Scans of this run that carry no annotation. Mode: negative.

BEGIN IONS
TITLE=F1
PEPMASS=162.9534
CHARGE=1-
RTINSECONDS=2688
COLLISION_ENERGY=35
127.0451 100
125.0264 88
119.2229 3
93.3182 2
78.2055 1
END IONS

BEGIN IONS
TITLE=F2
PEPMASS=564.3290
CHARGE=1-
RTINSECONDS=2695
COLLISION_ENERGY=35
504.1631 100
279.4132 1
END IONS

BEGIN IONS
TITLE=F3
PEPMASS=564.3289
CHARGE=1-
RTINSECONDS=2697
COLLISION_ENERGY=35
504.1840 100
279.2926 1
END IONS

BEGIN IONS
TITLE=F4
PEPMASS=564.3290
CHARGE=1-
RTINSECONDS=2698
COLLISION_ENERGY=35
504.1522 100
279.4088 2
END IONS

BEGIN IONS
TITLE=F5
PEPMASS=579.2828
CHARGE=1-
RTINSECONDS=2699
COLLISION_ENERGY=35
225.1007 100
299.0696 52
279.2143 31
243.1864 16
207.0551 11
317.0627 7
300.0690 2
165.0422 2
183.0055 2
226.1379 2
561.2992 2
END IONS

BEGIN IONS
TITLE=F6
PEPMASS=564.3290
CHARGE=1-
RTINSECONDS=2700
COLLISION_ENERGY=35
504.1822 100
279.3726 1
END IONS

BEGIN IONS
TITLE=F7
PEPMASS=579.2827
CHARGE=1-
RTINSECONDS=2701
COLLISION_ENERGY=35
225.0742 100
299.0482 55
279.2680 29
243.0967 14
207.0945 9
317.0409 4
164.9275 4
183.0238 4
561.3270 2
226.0092 1
522.4548 1
535.3497 1
189.1143 1
300.1354 1
END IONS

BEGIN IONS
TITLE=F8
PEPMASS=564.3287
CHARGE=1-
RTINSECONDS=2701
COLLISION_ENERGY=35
504.1953 100
279.3522 1
END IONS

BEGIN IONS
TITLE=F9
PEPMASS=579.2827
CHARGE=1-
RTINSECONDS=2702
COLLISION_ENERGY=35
225.0116 100
299.0758 69
279.3206 34
243.0923 14
207.1018 13
317.0579 8
183.0326 5
165.0020 4
189.1787 2
561.3763 2
226.0103 2
505.3849 1
END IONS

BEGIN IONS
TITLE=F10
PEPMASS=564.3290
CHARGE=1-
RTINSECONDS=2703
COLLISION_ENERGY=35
504.2068 100
279.3608 1
END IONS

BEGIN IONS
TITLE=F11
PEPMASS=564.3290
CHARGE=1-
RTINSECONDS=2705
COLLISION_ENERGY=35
504.1436 100
279.2852 1
END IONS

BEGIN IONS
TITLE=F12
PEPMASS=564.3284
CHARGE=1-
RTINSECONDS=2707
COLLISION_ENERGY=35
504.1429 100
279.2701 1
END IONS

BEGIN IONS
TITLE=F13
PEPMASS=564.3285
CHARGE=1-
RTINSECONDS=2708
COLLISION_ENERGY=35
504.1689 100
279.2733 2
END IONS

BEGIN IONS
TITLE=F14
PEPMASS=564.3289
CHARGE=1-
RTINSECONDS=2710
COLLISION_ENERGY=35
504.1862 100
279.3011 1
END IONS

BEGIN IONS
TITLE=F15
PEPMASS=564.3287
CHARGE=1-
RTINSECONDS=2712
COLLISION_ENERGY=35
504.1627 100
279.2863 1
END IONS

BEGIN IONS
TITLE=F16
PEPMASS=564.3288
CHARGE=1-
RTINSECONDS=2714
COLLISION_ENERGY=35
504.1627 100
279.3002 2
END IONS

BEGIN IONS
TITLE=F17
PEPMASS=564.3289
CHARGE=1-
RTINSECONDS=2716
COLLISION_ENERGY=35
504.1647 100
279.2623 1
END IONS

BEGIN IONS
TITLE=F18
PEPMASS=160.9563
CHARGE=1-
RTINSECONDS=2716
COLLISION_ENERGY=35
125.0281 100
END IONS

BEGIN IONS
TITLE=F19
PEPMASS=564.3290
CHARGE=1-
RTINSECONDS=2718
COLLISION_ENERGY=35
504.1730 100
279.3725 1
END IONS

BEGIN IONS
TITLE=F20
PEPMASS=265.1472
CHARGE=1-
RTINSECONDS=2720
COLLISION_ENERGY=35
96.9582 100
80.0277 1
END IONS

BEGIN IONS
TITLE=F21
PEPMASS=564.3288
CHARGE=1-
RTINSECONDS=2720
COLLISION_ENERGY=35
504.1459 100
279.3545 2
END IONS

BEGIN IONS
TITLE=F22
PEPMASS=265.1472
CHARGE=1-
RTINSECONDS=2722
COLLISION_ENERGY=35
96.9506 100
79.9951 1
END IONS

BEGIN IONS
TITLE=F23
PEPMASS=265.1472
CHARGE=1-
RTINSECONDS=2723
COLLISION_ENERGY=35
96.9300 100
80.0088 1
END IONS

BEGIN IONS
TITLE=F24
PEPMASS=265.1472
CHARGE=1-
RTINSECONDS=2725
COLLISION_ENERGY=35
96.9414 100
80.0392 1
END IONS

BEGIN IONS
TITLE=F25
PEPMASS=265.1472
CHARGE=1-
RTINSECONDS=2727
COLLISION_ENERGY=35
96.9615 100
79.9635 1
END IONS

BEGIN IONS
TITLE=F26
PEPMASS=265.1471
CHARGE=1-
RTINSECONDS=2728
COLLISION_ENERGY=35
96.9609 100
79.9934 1
END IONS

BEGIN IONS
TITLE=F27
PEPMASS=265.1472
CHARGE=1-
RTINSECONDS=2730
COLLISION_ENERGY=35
96.9647 100
80.0466 1
END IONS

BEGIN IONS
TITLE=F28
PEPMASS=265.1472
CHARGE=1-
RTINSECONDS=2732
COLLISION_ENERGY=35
96.8995 100
END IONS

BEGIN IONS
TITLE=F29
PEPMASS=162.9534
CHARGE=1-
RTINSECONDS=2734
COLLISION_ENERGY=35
126.9522 100
125.0914 80
117.0153 3
119.1035 3
END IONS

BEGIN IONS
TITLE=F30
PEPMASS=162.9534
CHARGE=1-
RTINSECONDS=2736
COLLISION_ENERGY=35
126.9106 100
125.0694 62
END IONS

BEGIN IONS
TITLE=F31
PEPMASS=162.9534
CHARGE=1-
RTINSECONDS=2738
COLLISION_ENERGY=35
126.9631 100
125.0593 84
144.9746 5
END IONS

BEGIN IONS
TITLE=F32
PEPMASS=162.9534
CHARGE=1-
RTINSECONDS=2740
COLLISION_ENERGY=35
125.0394 100
126.9891 92
119.0903 2
126.1190 1
134.0788 1
END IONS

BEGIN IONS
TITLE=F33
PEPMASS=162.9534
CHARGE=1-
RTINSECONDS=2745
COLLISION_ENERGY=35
125.0322 100
127.0236 92
118.8581 4
125.9481 3
134.1397 2
135.0847 2
109.1238 1
END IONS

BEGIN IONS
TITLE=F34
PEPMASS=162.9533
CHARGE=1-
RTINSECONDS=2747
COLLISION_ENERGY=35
125.0486 100
127.0874 93
162.9562 33
134.9931 2
110.1339 1
119.0643 1
END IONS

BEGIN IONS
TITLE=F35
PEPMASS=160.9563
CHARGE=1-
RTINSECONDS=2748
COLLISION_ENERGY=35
125.0142 100
END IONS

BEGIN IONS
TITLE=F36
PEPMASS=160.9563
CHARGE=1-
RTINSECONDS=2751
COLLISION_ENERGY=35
125.0547 100
END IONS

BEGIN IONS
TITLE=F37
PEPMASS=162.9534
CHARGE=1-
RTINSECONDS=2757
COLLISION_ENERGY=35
127.0732 100
125.0581 90
126.0705 2
117.0135 2
END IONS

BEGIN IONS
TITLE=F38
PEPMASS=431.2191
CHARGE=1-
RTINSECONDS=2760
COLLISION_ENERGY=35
152.9801 100
171.0027 8
151.0732 1
END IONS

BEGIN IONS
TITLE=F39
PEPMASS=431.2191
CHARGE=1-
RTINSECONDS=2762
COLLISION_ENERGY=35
153.0055 100
170.9907 8
150.9721 1
END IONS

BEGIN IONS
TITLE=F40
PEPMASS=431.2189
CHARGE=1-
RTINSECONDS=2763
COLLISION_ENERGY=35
152.9865 100
171.0723 8
151.0506 1
END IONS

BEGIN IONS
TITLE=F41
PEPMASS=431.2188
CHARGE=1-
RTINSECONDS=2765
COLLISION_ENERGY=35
152.9845 100
171.0817 8
END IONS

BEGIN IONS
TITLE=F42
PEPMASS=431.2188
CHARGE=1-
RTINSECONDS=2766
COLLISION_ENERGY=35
152.9386 100
154.0938 17
171.0813 10
172.1036 2
END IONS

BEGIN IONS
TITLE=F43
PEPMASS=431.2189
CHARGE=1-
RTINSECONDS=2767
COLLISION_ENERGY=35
152.9730 100
170.9958 8
151.0854 2
END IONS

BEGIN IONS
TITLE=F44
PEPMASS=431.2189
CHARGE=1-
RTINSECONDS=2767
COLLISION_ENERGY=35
152.9869 100
154.0304 15
171.0707 8
172.0666 2
151.0182 1
END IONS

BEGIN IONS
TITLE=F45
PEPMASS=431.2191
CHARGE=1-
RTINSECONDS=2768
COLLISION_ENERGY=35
152.9878 100
170.9421 9
151.0226 1
END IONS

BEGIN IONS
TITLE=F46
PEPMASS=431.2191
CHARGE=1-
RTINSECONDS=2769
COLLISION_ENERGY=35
153.0006 100
153.9425 18
171.0279 7
172.0647 2
END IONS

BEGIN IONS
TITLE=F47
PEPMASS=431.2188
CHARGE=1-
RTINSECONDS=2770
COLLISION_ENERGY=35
152.9780 100
171.0089 8
151.0821 1
END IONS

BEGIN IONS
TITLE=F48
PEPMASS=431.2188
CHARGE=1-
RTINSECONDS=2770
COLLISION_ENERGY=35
152.9823 100
153.9702 17
170.9852 7
172.0797 2
150.9487 1
END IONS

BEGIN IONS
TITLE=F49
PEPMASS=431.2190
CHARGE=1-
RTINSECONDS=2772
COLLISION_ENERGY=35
152.9850 100
171.0775 8
151.0638 1
END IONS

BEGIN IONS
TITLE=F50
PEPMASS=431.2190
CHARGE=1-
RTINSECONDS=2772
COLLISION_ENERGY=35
152.9989 100
171.0118 8
154.0730 5
151.0183 1
END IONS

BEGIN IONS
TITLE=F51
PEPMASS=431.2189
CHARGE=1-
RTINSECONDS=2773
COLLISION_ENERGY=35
152.9904 100
171.1200 7
150.9905 1
END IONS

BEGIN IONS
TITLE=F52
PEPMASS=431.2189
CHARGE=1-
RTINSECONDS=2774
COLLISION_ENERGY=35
152.9579 100
154.0799 16
171.0220 9
172.0874 1
151.0006 1
END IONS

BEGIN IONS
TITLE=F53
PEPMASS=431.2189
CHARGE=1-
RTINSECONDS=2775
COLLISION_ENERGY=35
152.9837 100
171.0724 8
151.0625 1
END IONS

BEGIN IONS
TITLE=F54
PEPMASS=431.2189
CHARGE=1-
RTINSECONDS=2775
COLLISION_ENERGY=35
153.0012 100
171.0795 8
154.0780 6
151.1074 2
END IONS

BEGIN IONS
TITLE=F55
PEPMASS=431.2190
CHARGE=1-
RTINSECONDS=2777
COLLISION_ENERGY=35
152.9553 100
170.9991 8
150.9832 1
END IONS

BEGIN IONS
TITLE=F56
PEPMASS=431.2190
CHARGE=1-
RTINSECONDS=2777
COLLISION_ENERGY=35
152.9527 100
154.0868 16
171.0776 10
150.9663 1
172.1111 1
END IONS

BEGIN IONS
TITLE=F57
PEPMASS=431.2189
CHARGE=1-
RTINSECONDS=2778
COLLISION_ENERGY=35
152.9776 100
171.0602 9
151.0787 1
END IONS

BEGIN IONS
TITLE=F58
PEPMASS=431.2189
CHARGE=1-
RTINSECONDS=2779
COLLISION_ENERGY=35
152.9855 100
154.0539 18
171.0006 9
172.0641 1
151.0111 1
END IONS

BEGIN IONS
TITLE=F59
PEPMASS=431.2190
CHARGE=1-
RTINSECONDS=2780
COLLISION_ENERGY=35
152.9406 100
170.9896 9
151.1219 2
END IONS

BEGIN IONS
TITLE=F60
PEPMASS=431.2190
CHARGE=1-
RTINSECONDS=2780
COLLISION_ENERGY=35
153.0039 100
153.9735 18
171.0164 9
150.8970 2
172.0827 1
END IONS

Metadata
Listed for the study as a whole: Jatropha curcas, blank sample
Acquired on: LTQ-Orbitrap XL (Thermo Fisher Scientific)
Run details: dev stage: stage 1 (female flower-buds); tissue: fruit; isolate: KDRI2022_SE15_JC0001
Study: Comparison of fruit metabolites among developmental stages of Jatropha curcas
